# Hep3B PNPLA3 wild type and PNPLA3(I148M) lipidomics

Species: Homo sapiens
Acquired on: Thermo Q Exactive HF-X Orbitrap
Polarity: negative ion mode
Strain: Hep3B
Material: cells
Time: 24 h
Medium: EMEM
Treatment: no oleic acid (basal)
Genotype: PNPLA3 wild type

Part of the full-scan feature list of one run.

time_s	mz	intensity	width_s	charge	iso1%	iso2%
859	820.586	3.8e6	8	1	53	-
859	908.639	5.5e5	28	1	52	20
860	803.629	3.7e6	20	1	51	15
861	800.626	5.5e5	6	1	51	-
862	718.539	2.5e6	7	1	40	10
863	806.592	1.3e7	13	1	49	15
863	858.623	1.1e7	15	1	54	17
863	926.610	6.1e5	12	1	49	19
864	770.570	1.2e7	11	1	52	16
864	874.579	7.9e5	11	1	41	11
864	838.558	5.6e5	11	1	54	-
864	923.647	4.7e5	18	-	-	-
865	855.660	8.9e6	13	1	54	16
865	888.624	6.7e5	8	1	61	19
866	832.608	3.8e7	24	-	-	-
866	834.614	5.4e6	24	1	21	4
868	1532.162	7.4e5	8	1	100	42
868	874.513	4.3e5	9	1	46	-
868	1490.114	4.1e5	7	1	97	57
869	744.555	5.6e7	10	1	48	12
870	833.611	1.9e7	25	-	-	-
870	812.543	2.8e6	10	1	45	14
870	852.657	5.8e5	8	1	51	17
870	917.614	5.1e5	7	1	58	-
870	880.530	4.7e5	9	1	53	-
871	900.595	1.9e6	29	-	-	-
871	609.557	1.1e6	17	1	42	10
871	725.642	6.1e5	42	-	-	-
872	820.586	4.2e6	8	1	50	16
872	1381.856	1.8e6	7	1	76	35
872	782.571	1.4e6	8	1	53	15
874	1194.772	2.4e6	7	1	67	28
876	901.598	1.0e6	28	-	-	-
877	968.582	4.2e5	18	1	48	-
878	677.545	7.0e5	20	1	49	-
878	846.600	5.1e5	10	1	56	24
879	816.576	7.0e5	44	-	-	-
882	794.571	4.5e6	8	1	49	-
882	826.641	5.7e5	7	1	50	12
884	829.644	4.0e6	17	1	53	16
884	797.602	8.7e5	35	-	-	-
885	1355.840	1.5e6	7	1	71	30
886	1032.720	6.3e5	10	1	56	24
888	884.638	4.7e5	30	1	58	17
888	882.623	4.0e5	19	1	58	-
890	842.591	5.4e5	31	1	58	-
896	1178.778	3.2e6	7	1	69	28
903	770.571	4.6e6	8	1	47	14
904	843.660	2.8e6	16	1	55	17
904	802.576	1.5e6	7	1	56	-
904	1381.856	5.9e5	7	1	71	33
908	1279.825	8.1e5	7	1	74	33
909	639.520	6.2e5	6	1	44	10
909	293.176	5.1e5	11	1	17	-
910	248.960	9.9e6	16	1	5	1
910	1152.762	2.9e6	6	1	63	27
916	796.587	1.4e6	8	-	-	-
917	758.571	6.0e5	17	1	48	15
919	822.602	7.4e5	7	1	52	16
919	728.560	4.9e5	9	1	42	-
920	870.668	1.9e6	7	1	51	14
920	824.663	4.1e5	6	1	52	14
924	817.645	1.1e6	19	1	49	15
925	846.624	5.8e5	28	-	-	-
928	778.576	2.1e6	8	1	51	14
929	1178.778	7.9e5	7	1	75	31
930	732.576	2.5e6	7	1	47	12
930	664.589	2.0e6	7	1	47	12
930	1369.856	5.4e5	8	1	79	32
930	1263.830	4.2e5	6	1	77	31
932	890.639	7.6e5	7	1	52	-
935	638.573	1.7e6	6	1	42	10
935	706.561	1.6e6	6	1	46	12
938	226.978	5.9e5	30	-	-	-
939	872.615	6.2e5	8	1	59	20
939	843.660	1.8e6	15	1	56	18
939	680.576	1.0e6	6	1	50	37
939	707.595	7.4e5	6	1	48	13
939	1052.692	4.2e5	6	1	63	23
940	758.592	1.2e7	6	1	48	13
941	690.604	1.5e7	6	1	48	12
941	644.598	7.0e5	6	1	57	11
942	854.673	6.1e6	6	1	57	17
943	922.660	1.3e6	6	1	58	19
944	638.573	2.2e6	6	1	43	11
944	706.560	2.1e6	5	1	43	10
944	713.620	1.0e6	11	1	53	14
945	781.608	8.7e5	11	1	50	12
945	725.641	7.6e5	23	1	50	-
946	813.598	2.4e6	35	1	47	16
946	797.603	1.2e6	44	-	-	-
946	793.629	1.1e6	33	1	46	14
946	746.613	9.0e5	26	1	26	-
947	857.676	3.4e7	14	1	54	16
947	925.663	3.0e6	14	1	51	15
947	797.656	1.2e6	14	1	54	15
947	993.650	7.0e5	14	1	56	18
949	772.586	4.0e6	7	1	48	15
949	798.603	1.9e6	27	1	46	13
952	846.601	1.1e6	6	1	54	-
952	1399.867	5.7e5	6	1	79	41
953	664.589	6.8e6	5	1	45	10
953	732.576	4.9e6	6	1	47	12
953	1166.778	1.0e6	7	1	68	31
955	828.657	4.2e6	6	1	54	16
955	896.644	9.3e5	5	1	53	17
958	848.617	2.1e6	8	1	55	17
962	831.660	1.1e7	19	1	52	15
962	860.639	1.5e6	28	1	51	16
962	899.647	9.9e5	20	1	59	19
962	886.654	8.6e5	25	1	54	21
963	771.636	4.9e5	18	1	44	14
967	844.607	4.7e5	32	1	53	22
968	746.590	3.7e6	5	1	48	11
968	678.604	3.6e6	5	1	48	12
968	1383.872	2.8e6	5	1	77	39
968	705.576	6.0e5	11	1	42	12
968	1451.860	5.0e5	6	1	85	39
969	834.622	6.1e5	20	1	58	15
969	637.589	5.7e5	11	1	45	13
970	776.602	5.7e5	5	1	38	-
971	822.602	4.2e6	7	1	53	19
971	854.673	1.3e6	6	1	55	18
971	922.660	4.0e5	6	1	61	17
972	1196.788	1.8e6	6	1	72	31
980	859.683	1.8e6	16	1	27	6
980	720.576	8.6e5	9	1	53	12
980	652.589	8.5e5	10	1	46	11
980	704.620	6.1e5	5	1	45	11
980	746.615	5.0e5	18	1	28	7
982	1034.736	4.4e5	7	1	65	24
988	1180.793	5.1e6	6	1	66	28
988	1248.780	6.8e5	6	1	67	32
990	760.608	4.4e5	5	1	57	-
991	692.620	6.6e5	5	1	43	-
991	871.691	6.7e5	20	-	-	-
992	678.604	2.3e6	5	1	52	12
992	842.673	1.5e6	7	1	54	17
992	746.588	1.1e6	5	1	56	15
998	756.591	4.6e5	7	1	45	-
1003	692.620	3.0e7	5	1	48	12
1003	760.607	1.8e7	6	1	51	13
1003	682.591	2.1e6	6	1	51	34
1003	646.614	1.6e6	5	1	44	11
1003	676.625	1.5e6	5	1	51	13
1003	709.610	1.3e6	6	1	53	13
1003	744.613	8.3e5	5	-	-	-
1003	746.614	5.6e5	58	-	-	-
1003	807.605	5.2e5	8	1	27	-
1003	1018.741	4.6e5	6	1	64	15
1005	806.602	8.4e5	10	-	-	-
1005	1011.871	6.4e5	6	1	64	25
1006	1079.858	4.2e5	6	1	67	29
1006	836.617	4.1e5	6	1	56	20
1007	872.684	1.6e6	6	1	55	16
1008	845.675	4.2e6	17	1	52	15
1008	913.663	4.3e5	18	1	61	16
1012	650.609	1.1e6	5	1	46	10
1012	718.597	8.0e5	5	1	45	12
1013	666.604	9.8e6	5	1	46	11
1013	734.592	7.1e6	5	1	47	11
1013	656.575	1.0e6	5	1	49	35
1013	683.594	6.0e5	6	1	49	12
1013	620.598	5.5e5	5	1	44	12
1013	718.636	5.1e5	6	1	44	11
1018	826.633	1.1e6	8	1	52	14
1023	874.633	1.6e6	6	1	57	24
1024	856.688	9.9e6	6	1	55	17
1024	924.676	2.2e6	6	1	55	18
1024	810.682	6.2e5	6	1	48	14
1027	692.620	1.7e7	5	1	47	13
1027	760.607	1.3e7	5	1	47	13
1027	682.591	1.5e6	5	1	46	32
1027	709.610	9.4e5	5	1	55	13
1027	646.614	8.2e5	5	1	48	13
1027	806.597	5.4e5	6	1	60	24
1029	800.618	1.5e6	7	1	52	15
1029	885.707	6.9e5	17	1	59	17
1030	384.935	4.6e5	49	-	-	-
1033	706.636	9.6e5	6	1	53	14
1033	774.623	8.1e5	6	1	55	13
1038	850.633	3.2e6	6	1	53	17
1038	888.670	4.3e5	25	1	58	-
1038	914.686	4.2e5	22	1	73	24
1039	876.646	4.7e5	6	1	62	20
1041	1011.871	1.3e6	7	1	65	25
1041	1079.858	8.4e5	7	1	72	27
1041	995.666	5.2e5	16	1	56	19
1042	859.691	1.6e7	16	1	53	16
1042	799.668	5.8e5	15	1	48	15
1042	927.678	1.6e6	16	1	59	18
1044	664.625	4.2e5	6	1	50	14
1046	680.620	5.1e6	7	1	45	12
1046	748.607	3.5e6	7	1	47	13
1046	826.633	4.4e5	7	1	47	13
1050	1310.120	3.9e5	6	1	105	45
1055	678.641	1.1e6	5	1	46	11
1058	706.636	4.5e5	5	1	52	17
1058	774.623	4.2e5	5	1	45	14
1062	720.651	8.7e5	6	1	51	14
